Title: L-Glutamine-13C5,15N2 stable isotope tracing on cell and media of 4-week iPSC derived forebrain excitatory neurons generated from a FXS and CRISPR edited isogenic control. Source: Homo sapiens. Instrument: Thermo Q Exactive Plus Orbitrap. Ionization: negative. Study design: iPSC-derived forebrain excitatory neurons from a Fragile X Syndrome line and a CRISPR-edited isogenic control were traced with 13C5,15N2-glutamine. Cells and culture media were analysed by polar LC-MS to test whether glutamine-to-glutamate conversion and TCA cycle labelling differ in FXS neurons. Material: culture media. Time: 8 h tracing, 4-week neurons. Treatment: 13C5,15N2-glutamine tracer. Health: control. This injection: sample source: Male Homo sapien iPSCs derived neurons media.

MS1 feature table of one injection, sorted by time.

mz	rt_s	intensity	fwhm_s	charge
188.082	815	1.4e5	13	-
167.045	815	1.4e5	42	-
172.070	815	1.3e5	45	-
149.082	815	1.3e5	14	-
197.058	815	1.2e5	43	-
190.062	817	2.5e5	45	-
237.089	817	2.3e5	11	-
119.035	817	1.5e5	13	-
207.052	817	1.1e5	35	-
149.071	817	1.1e5	12	-
264.101	817	1.0e5	13	-
238.073	817	8.2e4	13	-
158.943	818	1.8e5	189	-
125.071	819	1.3e5	14	-
131.070	819	8.9e4	13	-
86.023	821	6.1e5	48	-
138.066	821	5.9e5	45	-
94.003	821	4.8e5	14	-
138.030	821	4.8e5	45	-
110.024	821	4.0e5	48	-
117.020	821	3.7e5	9	-
135.067	821	3.2e5	41	-
110.043	821	3.2e5	46	-
127.050	821	3.1e5	45	-
199.073	821	2.5e5	39	-
104.024	821	2.4e5	39	-
123.030	821	2.2e5	41	-
149.054	821	2.0e5	14	-
79.029	821	2.0e5	14	-
170.046	821	1.9e5	43	-
136.014	821	1.7e5	14	-
109.003	821	1.6e5	13	-
167.057	821	1.5e5	46	-
139.014	821	1.3e5	41	-
72.992	821	1.2e5	43	-
242.068	821	1.1e5	7	-
122.054	821	9.2e4	9	-
188.065	821	9.0e4	13	-
162.041	821	8.4e4	9	-
126.019	822	1.3e5	45	-
73.016	822	1.0e5	9	-
99.007	824	8.4e4	33	-
151.039	825	8.9e4	6	-
93.000	827	8.6e4	10	-
125.023	828	8.6e4	19	-
158.046	830	5.6e5	41	-
228.089	830	5.5e5	4	-
132.019	830	3.8e5	41	-
225.089	830	3.5e5	4	-
241.084	830	3.2e5	3	-
243.100	830	3.1e5	17	-
232.084	830	2.9e5	16	-
229.084	830	2.7e5	4	-
226.073	830	2.7e5	4	-
182.047	830	2.3e5	41	-
240.089	830	2.3e5	19	-
220.084	830	2.1e5	3	-
253.084	830	1.9e5	3	-
239.105	830	1.9e5	19	-
244.084	830	1.9e5	40	-
121.059	830	1.7e5	32	-
257.116	830	1.7e5	16	-
163.051	830	1.7e5	48	-
224.094	830	1.7e5	32	-
258.100	830	1.6e5	3	-
186.041	830	1.6e5	19	-
271.095	830	1.5e5	16	-
223.074	830	1.5e5	34	-
282.111	830	1.5e5	16	-
187.081	830	1.4e5	17	-
269.116	830	1.4e5	4	-
216.052	830	1.3e5	35	-
234.100	830	1.3e5	17	-
221.068	830	1.3e5	19	-
254.105	830	1.3e5	4	-
188.046	830	1.3e5	39	-
231.089	830	1.3e5	36	-
273.111	830	1.2e5	19	-
233.068	830	1.2e5	4	-
92.013	830	1.2e5	26	-
222.078	830	1.1e5	16	-
281.116	830	1.1e5	3	-
256.084	830	1.1e5	23	-
245.079	830	1.1e5	16	-
294.111	830	1.1e5	20	-
285.111	830	1.1e5	26	-
249.090	830	1.1e5	3	-
239.069	830	1.1e5	25	-
266.116	830	1.1e5	16	-
235.084	830	1.0e5	8	-
202.062	830	9.9e4	19	-
280.096	830	9.8e4	17	-
244.120	830	9.7e4	9	-
233.104	830	9.4e4	16	-
240.100	830	9.3e4	20	-
227.094	830	9.3e4	20	-
256.121	830	9.2e4	4	-
262.095	830	8.9e4	4	-
110.071	830	8.6e4	9	-
269.080	830	8.4e4	4	-
185.057	830	8.4e4	12	-
235.074	830	8.3e4	4	-
178.061	832	4.7e5	45	-
134.046	832	3.5e5	9	-
242.105	832	1.9e5	21	-
230.068	832	1.8e5	40	-
268.096	832	1.2e5	17	-
170.072	832	1.1e5	23	-
252.100	832	1.1e5	16	-
140.034	832	1.1e5	28	-
265.085	832	8.4e4	9	-
248.079	833	1.1e5	5	-
111.055	834	5.5e5	46	-
134.071	834	4.1e5	46	-
174.078	834	3.1e5	41	-
164.082	834	2.9e5	45	-
84.019	834	1.8e5	22	-
94.040	834	1.7e5	46	-
154.025	834	8.3e4	16	-
191.093	835	3.2e5	45	-
137.054	835	1.6e5	46	-
137.071	835	1.3e5	46	-
202.073	837	8.0e5	45	-
152.046	837	5.9e5	45	-
173.082	837	5.8e5	46	-
108.055	837	4.6e5	46	-
174.067	837	4.6e5	45	-
205.073	837	4.4e5	45	-
113.034	837	4.3e5	46	-
117.020	837	4.2e5	6	-
96.008	837	4.1e5	46	-
183.067	837	4.1e5	45	-
213.089	837	3.7e5	41	-
200.057	837	3.6e5	41	-
156.056	837	3.5e5	41	-
158.071	837	3.0e5	41	-
169.051	837	2.8e5	41	-
211.073	837	2.7e5	42	-
176.082	837	2.4e5	35	-
76.987	837	2.4e5	16	-
188.093	837	2.1e5	35	-
165.041	837	2.0e5	46	-
74.992	837	2.0e5	143	-
197.083	837	1.6e5	20	-
187.073	837	1.5e5	25	-
194.056	837	1.5e5	41	-
126.055	837	1.4e5	122	-
160.070	837	1.4e5	41	-
131.043	837	1.4e5	42	-
158.054	837	1.3e5	39	-
127.014	837	1.3e5	46	-
156.041	837	1.2e5	43	-
209.068	837	1.2e5	14	-
139.061	837	1.1e5	43	-
152.082	837	1.0e5	45	-
201.041	837	9.3e4	14	-
215.009	837	9.3e4	125	-
129.045	837	9.1e4	12	-
196.072	837	8.8e4	10	-
195.067	837	8.7e4	23	-
206.057	837	8.4e4	10	-
80.010	837	8.3e4	6	-
131.060	837	8.3e4	10	-
99.019	838	7.9e5	48	-
97.039	838	6.4e5	46	-
201.078	838	5.9e5	41	-
190.073	838	5.8e5	46	-
150.030	838	5.1e5	43	-
120.019	838	4.9e5	45	-
191.057	838	4.9e5	46	-
139.050	838	4.9e5	46	-
135.055	838	4.8e5	45	-
94.029	838	4.8e5	48	-
140.046	838	4.2e5	39	-
193.072	838	4.0e5	41	-
200.094	838	3.6e5	42	-
203.057	838	3.2e5	45	-
137.046	838	3.2e5	43	-
119.060	838	3.2e5	45	-
149.035	838	2.8e5	45	-
98.035	838	2.8e5	29	-
177.041	838	2.7e5	45	-
176.057	838	2.7e5	25	-
217.073	838	2.6e5	26	-
230.105	838	2.6e5	17	-
147.055	838	2.3e5	43	-
215.093	838	2.0e5	42	-
153.030	838	2.0e5	48	-
126.030	838	2.0e5	46	-
141.030	838	1.8e5	30	-
146.046	838	1.7e5	17	-
192.077	838	1.7e5	41	-
155.045	838	1.7e5	46	-
206.068	838	1.7e5	28	-
141.066	838	1.7e5	29	-
119.035	838	1.7e5	26	-
182.056	838	1.6e5	45	-
218.104	838	1.6e5	41	-
174.041	838	1.5e5	26	-
84.027	838	1.4e5	45	-
73.016	838	1.4e5	25	-
227.069	838	1.3e5	13	-
227.105	838	1.3e5	19	-
108.032	838	1.3e5	43	-
119.043	838	1.2e5	19	-
192.089	838	1.1e5	19	-
96.044	838	1.1e5	48	-
129.029	838	1.0e5	38	-
106.043	838	1.0e5	7	-
106.036	838	1.0e5	9	-
175.025	838	1.0e5	9	-
85.039	838	9.7e4	16	-
93.027	838	9.5e4	13	-
96.019	838	9.3e4	13	-
198.042	838	9.1e4	10	-
270.111	838	8.9e4	10	-
83.032	838	8.6e4	16	-
169.061	838	8.2e4	23	-
146.071	840	5.4e5	45	-
168.077	840	1.3e5	46	-
260.116	840	9.5e4	6	-
238.085	840	8.8e4	10	-
114.018	841	4.0e5	46	-
117.020	841	3.3e5	10	-
99.055	841	1.1e5	43	-
174.030	841	9.1e4	19	-
99.008	841	8.4e4	42	-
229.073	843	1.2e5	16	-
112.003	850	9.3e4	10	-
186.041	850	8.4e4	9	-
176.941	854	1.3e5	160	-
74.992	859	2.0e5	35	-
108.019	867	8.1e5	16	-
175.062	867	7.9e5	19	-
159.067	867	7.3e5	19	-
93.008	867	7.1e5	6	-
90.008	867	6.7e5	19	-
187.062	867	6.0e5	6	-
162.066	867	5.7e5	19	-
189.078	867	5.7e5	19	1
186.078	867	5.3e5	20	-
149.046	867	4.9e5	19	-
119.024	867	4.6e5	19	-
146.035	867	4.4e5	19	-
202.073	867	4.2e5	19	-
173.046	867	4.1e5	19	-
116.024	867	3.8e5	17	-
172.062	867	3.8e5	19	-
164.046	867	3.7e5	16	-
198.078	867	3.6e5	19	-
94.003	867	3.5e5	6	-
144.056	867	3.5e5	22	-
139.050	867	3.5e5	20	-
184.062	867	3.4e5	9	-
123.019	867	3.4e5	17	-
166.061	867	3.3e5	12	-
150.030	867	3.2e5	17	-
201.078	867	3.2e5	19	-
190.073	867	3.2e5	19	-
216.089	867	3.2e5	19	-
117.019	867	3.1e5	6	-
120.019	867	3.0e5	10	-
158.046	867	3.0e5	17	-
138.030	867	3.0e5	17	-
173.083	867	2.8e5	19	-
178.061	867	2.7e5	19	-
140.046	867	2.7e5	16	-
205.073	867	2.7e5	17	-
188.057	867	2.7e5	17	-
214.073	867	2.6e5	20	-
228.089	867	2.5e5	4	1
176.046	867	2.4e5	16	-
135.030	867	2.3e5	16	-
174.067	867	2.3e5	19	-
147.030	867	2.3e5	19	-
76.003	867	2.2e5	6	-
210.078	867	2.1e5	19	-
137.046	867	2.0e5	10	-
203.093	867	2.0e5	12	-
203.057	867	1.9e5	16	-
135.019	867	1.9e5	16	-
200.057	867	1.9e5	17	-
159.030	867	1.9e5	7	-
162.078	867	1.9e5	10	-
132.019	867	1.8e5	17	-
160.062	867	1.8e5	19	-
158.035	867	1.8e5	20	-
165.077	867	1.7e5	19	-
212.094	867	1.7e5	7	-
118.004	867	1.7e5	6	-
177.041	867	1.7e5	17	-
169.051	867	1.6e5	7	-
200.094	867	1.6e5	19	-
149.035	867	1.6e5	19	-
225.089	867	1.6e5	5	-
155.035	867	1.6e5	7	-
191.093	867	1.6e5	19	-
104.024	867	1.6e5	9	-
176.057	867	1.6e5	9	-
230.105	867	1.6e5	3	1
133.059	867	1.6e5	20	-
162.030	867	1.6e5	17	-
199.062	867	1.5e5	20	-
229.084	867	1.5e5	4	-
174.078	867	1.5e5	20	-
199.073	867	1.5e5	7	-
226.073	867	1.5e5	3	-
243.100	867	1.5e5	4	-
144.019	867	1.4e5	7	-
142.040	867	1.4e5	19	-
185.046	867	1.4e5	17	-
180.077	867	1.3e5	17	-
79.029	867	1.3e5	9	-
241.084	867	1.3e5	4	-
218.068	867	1.2e5	19	-
84.019	867	1.2e5	9	-
115.014	867	1.2e5	12	-
240.089	867	1.2e5	4	-
188.093	867	1.2e5	10	-
143.035	867	1.2e5	6	-
189.041	867	1.2e5	19	-
123.030	867	1.1e5	12	-
94.040	867	1.1e5	16	-
232.084	867	1.1e5	6	-
219.088	867	1.1e5	17	-
255.100	867	1.1e5	5	-
126.019	867	1.1e5	17	-
207.088	867	1.1e5	17	-
244.084	867	1.1e5	4	-
84.027	867	1.1e5	17	-
230.068	867	1.0e5	4	-
170.046	867	1.0e5	9	-
115.029	867	9.8e4	20	-
97.003	867	9.8e4	6	-
242.105	867	9.6e4	10	-
182.056	867	9.5e4	16	-
227.068	867	9.3e4	3	-
182.046	867	9.2e4	17	-
218.104	867	9.1e4	10	-
223.074	867	8.9e4	4	-
206.068	867	8.6e4	15	-
174.030	867	8.6e4	4	-
167.045	867	8.5e4	16	-
164.057	867	8.2e4	6	-
237.091	868	6.2e5	3	-
325.185	868	1.7e5	205	-
78.958	870	4.0e5	97	-
136.051	872	6.5e5	6	-
136.051	877	7.9e5	6	-
183.067	877	1.7e5	19	-
117.020	877	1.7e5	12	-
156.056	877	1.3e5	19	-
172.051	877	1.2e5	19	-
158.072	877	1.0e5	31	-
143.034	877	8.8e4	32	-
107.037	877	8.4e4	7	-
140.965	879	9.6e4	109	-
158.126	899	1.0e5	206	-
131.070	907	8.7e4	116	-
136.051	910	7.5e5	15	-
90.970	910	2.5e5	347	-
232.084	910	8.8e4	13	-
114.018	912	1.6e5	25	-
135.030	912	1.3e5	23	-
94.003	914	1.7e5	10	-
228.089	914	1.4e5	10	1
117.020	914	1.2e5	15	-
132.019	914	9.7e4	32	-
172.051	914	8.9e4	26	-
226.073	914	8.6e4	8	-
84.019	914	8.3e4	15	-
107.037	914	8.2e4	15	-
328.926	917	1.0e5	116	-
136.051	923	6.1e5	10	-
136.051	928	5.8e5	6	1
114.018	930	1.3e5	9	-
213.186	934	1.3e5	209	-
74.992	942	2.1e5	94	-
143.035	946	1.7e5	4	-
264.909	947	9.7e4	10	-
216.089	949	8.1e5	19	-
166.061	949	8.0e5	19	-
138.030	949	8.0e5	19	-
117.020	949	7.6e5	6	-
113.034	949	7.3e5	19	-
178.061	949	7.3e5	19	-
96.008	949	7.1e5	19	-
214.073	949	7.1e5	19	-
135.055	949	7.1e5	19	-
120.019	949	7.0e5	19	-
76.987	949	6.8e5	6	-
205.073	949	6.6e5	17	-
135.030	949	6.5e5	16	-
174.066	949	6.4e5	17	-
147.030	949	6.1e5	19	-
151.050	949	6.0e5	17	-
188.057	949	6.0e5	19	-
193.072	949	5.9e5	17	-
108.055	949	5.8e5	19	-
176.046	949	5.8e5	19	-
